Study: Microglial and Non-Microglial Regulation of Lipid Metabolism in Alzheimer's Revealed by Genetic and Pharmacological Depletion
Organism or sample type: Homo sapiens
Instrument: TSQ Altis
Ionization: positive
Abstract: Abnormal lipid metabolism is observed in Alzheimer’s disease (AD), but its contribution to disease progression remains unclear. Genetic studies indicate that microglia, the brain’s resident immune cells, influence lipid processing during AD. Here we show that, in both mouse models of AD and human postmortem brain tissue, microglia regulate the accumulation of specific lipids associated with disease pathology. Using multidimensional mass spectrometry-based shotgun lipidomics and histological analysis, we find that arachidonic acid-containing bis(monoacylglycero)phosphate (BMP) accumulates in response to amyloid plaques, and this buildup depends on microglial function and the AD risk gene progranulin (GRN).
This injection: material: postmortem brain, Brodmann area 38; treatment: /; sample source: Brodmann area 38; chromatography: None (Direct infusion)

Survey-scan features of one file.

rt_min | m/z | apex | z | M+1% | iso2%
0.92 | 515.1 | 1.9e5 | - | - | -
0.92 | 567.9 | 1.9e5 | - | - | -
0.94 | 868.4 | 2.6e5 | - | - | -
0.94 | 988.8 | 2.5e5 | - | - | -
0.94 | 903.4 | 2.5e5 | - | - | -
0.94 | 550.7 | 2.4e5 | - | - | -
0.94 | 969.8 | 2.4e5 | - | - | -
0.94 | 568.9 | 2.3e5 | - | - | -
0.94 | 959.4 | 2.2e5 | - | - | -
0.94 | 938.9 | 2.1e5 | - | - | -
0.95 | 546.3 | 2.7e5 | - | - | -
0.95 | 952.0 | 2.7e5 | 1 | 88 | -
0.95 | 688.3 | 2.6e5 | - | - | -
0.95 | 977.3 | 2.1e5 | - | - | -
0.95 | 984.0 | 1.9e5 | - | - | -
0.97 | 544.5 | 2.4e5 | - | - | -
0.97 | 827.9 | 2.0e5 | - | - | -
0.97 | 991.7 | 1.8e5 | - | - | -
0.99 | 626.1 | 2.6e5 | - | - | -
0.99 | 614.3 | 2.4e5 | - | - | -
0.99 | 894.2 | 2.2e5 | - | - | -
0.99 | 888.8 | 2.1e5 | - | - | -
0.99 | 540.2 | 1.7e5 | - | - | -
1.00 | 600.7 | 2.6e5 | - | - | -
1.00 | 982.1 | 2.3e5 | - | - | -
1.00 | 911.2 | 2.3e5 | - | - | -
1.00 | 992.7 | 2.0e5 | - | - | -
1.00 | 949.5 | 1.4e5 | - | - | -
5.02 | 898.3 | 2.5e5 | - | - | -
5.02 | 717.4 | 2.4e5 | - | - | -
5.02 | 942.0 | 2.2e5 | - | - | -
5.04 | 882.1 | 2.2e5 | - | - | -
5.04 | 917.3 | 2.2e5 | - | - | -
5.05 | 845.1 | 2.6e5 | - | - | -
5.05 | 886.8 | 2.5e5 | - | - | -
5.05 | 863.9 | 2.4e5 | - | - | -
5.05 | 989.9 | 2.1e5 | - | - | -
5.06 | 690.1 | 2.6e5 | - | - | -
5.06 | 901.3 | 2.4e5 | - | - | -
5.06 | 888.5 | 2.3e5 | - | - | -
5.06 | 919.3 | 2.0e5 | - | - | -
5.08 | 897.0 | 2.6e5 | - | - | -
5.08 | 934.9 | 2.4e5 | - | - | -
5.08 | 972.2 | 2.4e5 | - | - | -
5.08 | 920.2 | 2.3e5 | - | - | -
5.08 | 969.5 | 2.1e5 | - | - | -
5.08 | 980.7 | 2.0e5 | - | - | -
5.08 | 940.2 | 2.0e5 | - | - | -
5.09 | 921.4 | 2.5e5 | - | - | -
5.09 | 978.2 | 2.4e5 | - | - | -
5.09 | 602.1 | 2.3e5 | - | - | -
5.09 | 628.9 | 2.3e5 | - | - | -
5.09 | 906.2 | 2.2e5 | - | - | -
5.09 | 990.9 | 2.1e5 | - | - | -
5.09 | 936.4 | 2.1e5 | - | - | -
5.09 | 927.3 | 2.0e5 | - | - | -
5.10 | 658.3 | 2.7e5 | - | - | -
5.10 | 942.8 | 2.6e5 | - | - | -
5.10 | 877.3 | 2.5e5 | - | - | -
5.10 | 923.4 | 2.3e5 | - | - | -
5.10 | 870.9 | 2.1e5 | - | - | -
5.10 | 939.7 | 2.1e5 | - | - | -
5.10 | 965.4 | 1.9e5 | - | - | -
5.12 | 958.6 | 2.1e5 | - | - | -
5.13 | 944.1 | 2.4e5 | - | - | -
5.13 | 923.9 | 2.4e5 | - | - | -
5.13 | 697.9 | 2.4e5 | - | - | -
5.14 | 896.7 | 2.6e5 | - | - | -
5.14 | 865.3 | 2.6e5 | - | - | -
5.14 | 703.0 | 2.6e5 | - | - | -
5.14 | 966.2 | 2.5e5 | - | - | -
5.14 | 876.2 | 2.1e5 | - | - | -
5.16 | 955.7 | 2.4e5 | - | - | -
5.16 | 892.0 | 2.3e5 | - | - | -
5.16 | 887.1 | 1.7e5 | - | - | -
5.17 | 895.4 | 2.6e5 | - | - | -
5.17 | 940.7 | 2.5e5 | - | - | -
5.17 | 880.6 | 2.4e5 | - | - | -
5.17 | 968.9 | 2.0e5 | - | - | -
5.18 | 883.8 | 2.6e5 | - | - | -
5.18 | 844.2 | 2.5e5 | - | - | -
5.18 | 886.4 | 2.4e5 | - | - | -
5.18 | 976.9 | 2.1e5 | - | - | -
5.20 | 996.2 | 2.2e5 | - | - | -
5.20 | 982.6 | 2.0e5 | - | - | -
5.20 | 667.8 | 2.0e5 | - | - | -
5.21 | 717.2 | 2.6e5 | - | - | -
5.21 | 939.6 | 2.4e5 | - | - | -
5.22 | 878.2 | 2.5e5 | - | - | -
5.22 | 602.6 | 2.3e5 | - | - | -
5.22 | 935.4 | 2.2e5 | - | - | -
5.22 | 906.2 | 2.1e5 | - | - | -
5.24 | 872.2 | 2.7e5 | - | - | -
5.24 | 936.1 | 2.1e5 | - | - | -
5.24 | 954.1 | 2.0e5 | - | - | -
5.25 | 649.3 | 2.6e5 | - | - | -
5.25 | 958.1 | 2.6e5 | - | - | -
5.25 | 684.8 | 2.5e5 | - | - | -
5.25 | 957.3 | 2.4e5 | - | - | -
5.25 | 823.9 | 2.4e5 | - | - | -
5.25 | 895.7 | 2.4e5 | - | - | -
5.25 | 993.9 | 2.4e5 | - | - | -
5.25 | 863.9 | 2.3e5 | - | - | -
5.25 | 980.5 | 1.8e5 | - | - | -
5.26 | 981.3 | 2.7e5 | - | - | -
5.26 | 689.6 | 2.4e5 | - | - | -
5.26 | 992.2 | 2.1e5 | - | - | -
5.26 | 990.7 | 2.1e5 | - | - | -
5.28 | 625.9 | 2.5e5 | - | - | -
5.28 | 956.2 | 2.0e5 | - | - | -
5.29 | 938.6 | 2.2e5 | - | - | -
5.30 | 925.8 | 2.5e5 | - | - | -
5.30 | 658.0 | 2.4e5 | - | - | -
5.30 | 974.6 | 2.3e5 | - | - | -
5.30 | 938.1 | 2.2e5 | 1 | 77 | -
5.30 | 881.9 | 1.8e5 | - | - | -
5.32 | 937.1 | 2.3e5 | - | - | -
5.32 | 935.8 | 1.9e5 | - | - | -
5.32 | 977.5 | 1.9e5 | - | - | -
5.33 | 873.8 | 2.3e5 | - | - | -
5.33 | 902.3 | 2.3e5 | - | - | -
5.33 | 994.3 | 2.2e5 | - | - | -
5.34 | 895.1 | 2.4e5 | - | - | -
5.36 | 904.2 | 2.5e5 | - | - | -
5.36 | 702.7 | 2.5e5 | - | - | -
5.36 | 922.6 | 2.2e5 | - | - | -
5.36 | 937.7 | 2.1e5 | - | - | -
5.36 | 974.1 | 2.1e5 | - | - | -
5.37 | 893.9 | 2.2e5 | - | - | -
5.37 | 979.3 | 1.8e5 | - | - | -
5.38 | 966.7 | 2.7e5 | - | - | -
5.38 | 986.2 | 2.5e5 | - | - | -
5.38 | 998.6 | 2.2e5 | - | - | -
5.38 | 628.1 | 1.9e5 | - | - | -
5.38 | 891.6 | 1.7e5 | - | - | -
5.40 | 883.9 | 2.5e5 | - | - | -
5.40 | 917.3 | 2.3e5 | - | - | -
5.40 | 959.1 | 2.2e5 | - | - | -
5.40 | 926.0 | 1.8e5 | - | - | -
5.41 | 645.9 | 2.3e5 | - | - | -
5.41 | 985.4 | 1.8e5 | - | - | -
5.42 | 883.5 | 2.6e5 | - | - | -
5.42 | 919.5 | 2.5e5 | - | - | -
5.42 | 994.0 | 2.2e5 | - | - | -
5.42 | 677.4 | 2.2e5 | - | - | -
5.44 | 880.8 | 2.7e5 | - | - | -
5.44 | 862.4 | 2.7e5 | - | - | -
5.44 | 997.9 | 2.4e5 | - | - | -
5.45 | 986.8 | 2.0e5 | - | - | -
5.46 | 733.9 | 2.3e5 | - | - | -
5.46 | 875.0 | 2.2e5 | - | - | -
5.46 | 979.7 | 2.2e5 | - | - | -
5.48 | 658.9 | 2.6e5 | - | - | -
5.48 | 955.8 | 2.5e5 | - | - | -
5.48 | 866.7 | 2.5e5 | - | - | -
5.48 | 894.6 | 2.2e5 | - | - | -
5.49 | 897.5 | 2.6e5 | - | - | -
5.49 | 972.5 | 2.4e5 | - | - | -
5.49 | 994.4 | 1.8e5 | - | - | -
5.50 | 687.9 | 2.6e5 | - | - | -
5.50 | 623.7 | 2.3e5 | - | - | -
5.50 | 897.1 | 2.3e5 | - | - | -
5.52 | 952.8 | 2.4e5 | - | - | -
5.52 | 990.5 | 2.4e5 | 1 | 90 | -
5.52 | 987.9 | 2.4e5 | - | - | -
5.52 | 886.3 | 2.3e5 | - | - | -
5.52 | 963.4 | 2.2e5 | - | - | -
5.52 | 920.6 | 2.1e5 | - | - | -
5.52 | 900.3 | 2.0e5 | - | - | -
5.53 | 874.5 | 2.7e5 | - | - | -
5.53 | 877.1 | 2.5e5 | - | - | -
5.53 | 859.7 | 2.4e5 | - | - | -
5.54 | 951.5 | 2.7e5 | - | - | -
5.54 | 978.7 | 2.4e5 | - | - | -
5.54 | 973.1 | 2.3e5 | - | - | -
5.54 | 904.1 | 2.0e5 | - | - | -
5.54 | 978.0 | 1.9e5 | - | - | -
5.54 | 855.9 | 1.8e5 | - | - | -
5.56 | 927.2 | 2.4e5 | - | - | -
5.56 | 624.2 | 2.3e5 | - | - | -
5.57 | 868.6 | 2.7e5 | - | - | -
5.57 | 938.5 | 2.5e5 | - | - | -
5.57 | 998.2 | 2.4e5 | - | - | -
5.57 | 982.3 | 1.7e5 | - | - | -
5.58 | 924.5 | 2.4e5 | - | - | -
5.58 | 976.2 | 2.3e5 | - | - | -
5.60 | 602.5 | 2.6e5 | - | - | -
5.60 | 894.4 | 2.6e5 | - | - | -
5.61 | 658.4 | 2.6e5 | - | - | -
5.61 | 922.4 | 2.5e5 | - | - | -
5.61 | 999.1 | 2.3e5 | - | - | -
5.62 | 950.1 | 2.4e5 | - | - | -
5.62 | 874.3 | 2.3e5 | - | - | -
5.62 | 638.2 | 2.1e5 | - | - | -
5.64 | 872.1 | 2.4e5 | - | - | -
5.64 | 956.2 | 1.7e5 | - | - | -
5.65 | 921.2 | 2.6e5 | - | - | -
5.65 | 865.1 | 2.5e5 | - | - | -
5.65 | 913.1 | 2.4e5 | - | - | -
5.65 | 937.5 | 2.4e5 | - | - | -
